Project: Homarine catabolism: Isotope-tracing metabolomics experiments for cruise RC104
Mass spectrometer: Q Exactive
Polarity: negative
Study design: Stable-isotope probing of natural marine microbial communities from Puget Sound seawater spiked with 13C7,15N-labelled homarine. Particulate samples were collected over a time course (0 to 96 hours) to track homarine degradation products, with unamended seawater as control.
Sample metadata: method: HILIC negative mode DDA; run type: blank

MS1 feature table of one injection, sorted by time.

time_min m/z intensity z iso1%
9.26 254.8817 2.8e4 - -
9.26 234.8920 2.5e4 - -
9.26 94.0033 2.3e4 - -
9.26 165.0772 1.9e4 - -
9.26 225.0887 1.8e4 - -
9.26 160.9483 1.7e4 - -
9.28 226.7604 5.9e4 - -
9.28 196.8970 4.4e4 - -
9.28 215.0821 2.2e4 - -
9.28 139.9744 1.7e4 - -
9.28 101.0343 1.6e4 - -
9.28 228.0694 1.5e4 - -
9.28 297.6867 1.4e4 - -
9.28 235.9298 1.2e4 - -
9.31 159.0666 6.3e4 - -
9.31 162.0663 5.0e4 - -
9.31 186.0777 4.9e4 - -
9.31 90.0084 3.8e4 - -
9.31 198.0779 3.4e4 - -
9.31 165.0184 2.7e4 - -
9.31 216.0884 2.3e4 - -
9.31 166.0613 1.8e4 - -
9.31 127.0501 1.7e4 - -
9.31 121.0032 1.6e4 - -
9.31 158.9553 1.4e4 - -
9.33 133.0508 8.0e4 - -
9.33 171.0667 7.8e4 - -
9.33 118.0398 7.7e4 - -
9.33 157.0510 7.2e4 - -
9.33 93.0081 4.3e4 - -
9.33 146.0713 3.7e4 - -
9.33 121.0395 3.6e4 - -
9.33 137.0346 3.6e4 - -
9.33 119.0239 3.2e4 - -
9.33 94.9125 3.0e4 - -
9.33 161.0459 2.3e4 - -
9.33 161.0822 2.3e4 - -
9.33 89.0132 2.0e4 - -
9.33 256.9464 1.9e4 - -
9.33 156.0557 1.7e4 - -
9.33 184.0620 1.7e4 - -
9.33 116.0340 1.3e4 - -
9.35 121.0283 2.8e4 - -
9.35 206.9519 2.2e4 - -
9.35 63.9912 2.2e4 - -
9.35 238.9481 2.1e4 - -
9.35 80.7278 1.6e4 - -
9.35 81.1038 1.5e4 - -
9.37 211.2792 5.2e4 - -
9.37 194.8992 3.6e4 - -
9.37 119.0602 2.1e4 - -
9.37 212.1227 1.8e4 - -
9.37 117.0186 1.3e4 - -
9.39 190.9741 5.1e4 - -
9.39 167.8506 4.4e4 - -
9.39 336.3270 1.5e4 - -
9.39 156.9385 1.4e4 - -
9.39 174.9734 1.4e4 - -
9.41 133.9840 6.7e4 - -
9.41 134.9807 6.5e4 - -
9.41 300.6847 4.8e4 - -
9.41 61.0362 4.3e4 - -
9.41 155.9993 2.6e4 - -
9.41 239.1397 2.2e4 - -
9.41 142.9620 1.8e4 - -
9.42 177.0773 3.3e4 - -
9.42 198.9553 2.2e4 - -
9.42 191.9748 2.2e4 - -
9.42 277.7577 1.6e4 - -
9.42 176.9010 1.4e4 - -
9.42 164.0819 1.4e4 - -
9.45 110.0347 7.3e4 - -
9.45 111.0551 7.3e4 - -
9.45 141.0002 7.1e4 - -
9.45 86.0234 5.9e4 - -
9.45 66.0085 5.0e4 - -
9.45 146.0713 4.1e4 - -
9.45 108.0191 4.1e4 - -
9.45 134.0712 3.9e4 - -
9.45 96.0554 3.8e4 - -
9.45 121.0282 3.8e4 - -
9.45 108.0554 3.4e4 - -
9.45 76.9867 2.6e4 - -
9.45 113.0344 2.6e4 - -
9.45 104.0241 2.4e4 - -
9.45 69.0081 2.3e4 - -
9.45 139.0502 2.0e4 - -
9.45 115.0501 1.7e4 - -
9.45 94.9917 1.4e4 - -
9.47 192.9717 2.6e4 - -
9.47 133.0315 2.5e4 - -
9.47 173.9766 1.6e4 - -
9.49 122.9664 1.4e4 - -
9.52 123.9009 3.4e4 - -
9.52 84.0190 1.7e4 - -
9.52 198.9236 1.4e4 - -
9.53 96.9104 2.8e4 - -
9.53 74.0234 2.7e4 - -
9.53 125.8984 1.7e4 - -
9.53 171.1382 1.5e4 - -
9.53 114.0548 1.5e4 - -
9.53 123.6552 1.5e4 - -
9.53 80.9290 1.3e4 - -
9.55 157.0510 8.2e4 - -
9.55 159.0666 8.0e4 - -
9.55 107.0238 8.0e4 - -
9.55 175.0617 7.5e4 - -
9.55 147.0665 7.2e4 - -
9.55 259.7312 6.9e4 - -
9.55 138.0661 6.7e4 - -
9.55 141.0003 6.7e4 - -
9.55 189.0774 5.0e4 - -
9.55 65.9972 4.9e4 - -
9.55 97.0394 4.8e4 - -
9.55 255.7353 4.3e4 - -
9.55 173.0824 4.1e4 - -
9.55 125.0344 3.9e4 - -
9.55 114.0184 3.9e4 - -
9.55 300.6848 3.8e4 - -
9.55 172.0619 3.8e4 - -
9.55 261.7289 3.5e4 - -
9.55 160.0506 3.4e4 - -
9.55 100.0391 3.3e4 - -
9.55 146.0349 3.2e4 - -
9.55 119.0602 3.2e4 - -
9.55 94.0285 3.1e4 - -
9.55 111.0187 3.0e4 - -
9.55 202.0727 2.9e4 - -
9.55 187.0616 2.8e4 - -
9.55 164.0456 2.7e4 - -
9.55 152.0455 2.7e4 - -
9.55 110.0428 2.5e4 - -
9.55 96.0078 2.5e4 - -
9.55 173.0460 2.5e4 - -
9.55 165.0772 2.4e4 - -
9.55 161.0823 2.3e4 - -
9.55 150.0299 2.0e4 - -
9.55 123.0188 2.0e4 - -
9.55 210.0777 1.9e4 - -
9.55 95.0601 1.6e4 - -
9.55 110.0235 1.6e4 - -
9.57 182.8097 2.2e4 - -
9.57 262.7279 2.0e4 - -
9.57 151.9502 1.8e4 - -
9.57 190.9421 1.6e4 - -
9.57 61.0028 1.6e4 - -
9.57 228.0694 1.5e4 - -
9.59 61.1149 8.4e4 - -
9.59 201.8014 7.9e4 - -
9.59 254.7336 7.5e4 - -
9.59 103.9189 5.7e4 - -
9.59 94.9237 4.6e4 - -
9.59 193.8148 3.5e4 - -
9.59 211.9116 3.1e4 - -
9.59 61.0058 1.8e4 - -
9.59 160.9533 1.6e4 - -
9.62 257.7333 8.1e4 - -
9.62 121.0282 2.8e4 - -
9.62 132.9514 1.6e4 - -
9.62 210.9378 1.4e4 - -
9.64 180.8117 3.6e4 - -
9.64 258.7327 3.6e4 - -
9.64 260.7301 3.5e4 - -
9.64 103.9976 3.4e4 - -
9.64 226.8791 3.0e4 - -
9.64 296.6887 2.8e4 - -
9.64 212.7852 1.9e4 - -
9.64 199.1696 1.4e4 - -
9.66 150.9494 5.0e4 - -
9.66 61.0360 4.1e4 - -
9.66 228.8769 3.1e4 - -
9.66 69.0081 2.2e4 - -
9.66 245.8077 1.8e4 - -
9.66 208.9084 1.5e4 - -
9.68 211.7858 4.5e4 - -
9.68 158.8440 2.9e4 - -
9.68 208.9405 2.4e4 - -
9.68 256.7349 1.9e4 - -
9.68 153.8675 1.8e4 - -
9.68 235.9297 1.7e4 - -
9.68 254.7370 1.4e4 - -
9.70 213.7834 5.4e4 - -
9.70 215.7804 4.3e4 - -
9.70 121.0282 2.9e4 - -
9.70 166.9270 2.0e4 - -
9.72 138.8744 6.8e4 - -
9.72 180.8126 3.4e4 - -
9.72 216.7799 2.5e4 - -
9.72 212.2369 2.3e4 - -
9.72 166.8322 1.9e4 - -
9.72 207.8982 1.8e4 - -
9.72 220.8933 1.7e4 - -
9.72 154.0863 1.7e4 - -
9.72 63.9912 1.5e4 - -
9.72 231.9337 1.4e4 - -
9.73 159.0665 4.4e4 - -
9.73 205.9001 3.4e4 - -
9.73 152.9467 3.0e4 - -
9.73 203.8550 3.0e4 - -
9.73 214.7825 2.9e4 - -
